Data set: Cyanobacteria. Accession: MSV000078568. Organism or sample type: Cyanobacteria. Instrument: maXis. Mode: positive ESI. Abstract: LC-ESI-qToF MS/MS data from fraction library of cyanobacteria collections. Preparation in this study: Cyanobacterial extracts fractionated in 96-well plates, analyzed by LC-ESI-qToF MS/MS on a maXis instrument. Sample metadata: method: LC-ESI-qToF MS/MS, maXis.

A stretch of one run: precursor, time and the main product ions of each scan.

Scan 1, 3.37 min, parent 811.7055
(143.0896 : 100);
(153.1428 : 78);
(289.2286 : 77);
(291.0996 : 74);
(429.1687 : 74);
(467.3147 : 77);
(525.3209 : 72);
(549.7700 : 75);
(756.0683 : 77);
(758.7845 : 91);
(794.3306 : 78);
(803.7743 : 83);
(807.4018 : 85);
(809.5824 : 94)

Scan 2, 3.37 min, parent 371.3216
(105.0713 : 80);
(127.0411 : 77);
(163.0796 : 100);
(182.0383 : 83);
(220.2003 : 75);
(273.1614 : 82);
(289.1102 : 83);
(297.1053 : 88);
(301.2007 : 77);
(337.1656 : 78);
(343.2247 : 82);
(349.1891 : 78);
(351.3378 : 77);
(369.3211 : 78)

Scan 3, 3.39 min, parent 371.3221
(105.0722 : 86);
(135.0929 : 42);
(147.1236 : 43);
(221.1610 : 53);
(255.1501 : 49);
(259.1100 : 39);
(269.1375 : 49);
(270.2387 : 40);
(270.8474 : 41);
(332.1533 : 43);
(343.2355 : 67);
(352.1178 : 42);
(369.1841 : 87);
(369.3157 : 100)

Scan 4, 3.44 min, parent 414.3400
(189.1235 : 12);
(332.2049 : 9);
(348.2325 : 9);
(383.7781 : 8);
(387.7675 : 17);
(389.2724 : 9);
(393.1983 : 14);
(396.2715 : 43);
(396.7749 : 28);
(397.7747 : 10);
(405.2774 : 100);
(405.7784 : 38);
(406.2804 : 28);
(411.2074 : 10)

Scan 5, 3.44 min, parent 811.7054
(208.1313 : 37);
(217.0960 : 46);
(288.6838 : 51);
(332.2182 : 44);
(378.2745 : 37);
(388.2269 : 39);
(389.0978 : 36);
(405.2668 : 35);
(449.2162 : 36);
(491.7214 : 40);
(720.6661 : 35);
(742.6248 : 37);
(809.0790 : 100);
(809.5796 : 49)

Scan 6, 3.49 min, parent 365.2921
(199.0971 : 39);
(201.1119 : 100);
(207.1012 : 70);
(239.1351 : 37);
(247.1282 : 55);
(278.1362 : 56);
(307.2076 : 44);
(319.1457 : 58);
(320.1652 : 43);
(331.0475 : 40);
(331.0874 : 40);
(342.6530 : 38);
(343.1652 : 40);
(363.2311 : 44)

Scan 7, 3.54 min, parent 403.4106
(105.0703 : 6);
(143.0371 : 4);
(147.1209 : 5);
(153.0884 : 8);
(179.0650 : 5);
(205.1393 : 5);
(298.2748 : 100);
(299.2754 : 29);
(311.1625 : 4);
(331.1200 : 5);
(345.2917 : 4);
(345.9242 : 5);
(374.2183 : 5);
(401.2304 : 5)

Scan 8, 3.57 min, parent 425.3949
(161.1363 : 63);
(201.0899 : 61);
(242.0202 : 68);
(243.1438 : 60);
(254.2577 : 63);
(288.0823 : 73);
(305.1049 : 71);
(306.2564 : 71);
(315.9107 : 69);
(320.2615 : 85);
(322.1801 : 80);
(372.7068 : 65);
(414.6878 : 61);
(423.2351 : 100)

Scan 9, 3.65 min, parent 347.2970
(105.0691 : 100);
(106.1009 : 65);
(111.0602 : 56);
(136.9750 : 60);
(154.0725 : 56);
(164.9679 : 66);
(209.1144 : 56);
(244.1908 : 53);
(261.1896 : 68);
(300.1483 : 52);
(308.1574 : 53);
(325.1014 : 70);
(329.1681 : 63);
(334.1725 : 53)

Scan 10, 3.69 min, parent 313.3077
(105.0697 : 60);
(107.0584 : 45);
(154.9435 : 43);
(155.1070 : 45);
(181.1164 : 43);
(207.1886 : 51);
(216.0659 : 45);
(233.0924 : 54);
(233.1496 : 41);
(234.9515 : 45);
(243.1877 : 100);
(277.2216 : 53);
(285.1323 : 48);
(293.2089 : 67)

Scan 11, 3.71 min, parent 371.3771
(95.0853 : 8);
(120.1188 : 7);
(126.8578 : 7);
(131.0856 : 9);
(145.0630 : 6);
(211.2032 : 14);
(252.1282 : 7);
(256.0899 : 8);
(268.2622 : 100);
(269.2656 : 22);
(272.1206 : 8);
(291.2332 : 7);
(293.0426 : 6);
(369.2289 : 14)

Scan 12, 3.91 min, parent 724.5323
(184.0704 : 4);
(257.1725 : 5);
(313.2115 : 5);
(437.1937 : 100);
(437.2451 : 4);
(438.1946 : 28);
(439.2012 : 10);
(478.7843 : 4);
(527.3174 : 4);
(567.2062 : 5);
(679.5137 : 4);
(679.6537 : 4);
(716.8136 : 5);
(719.8957 : 5)
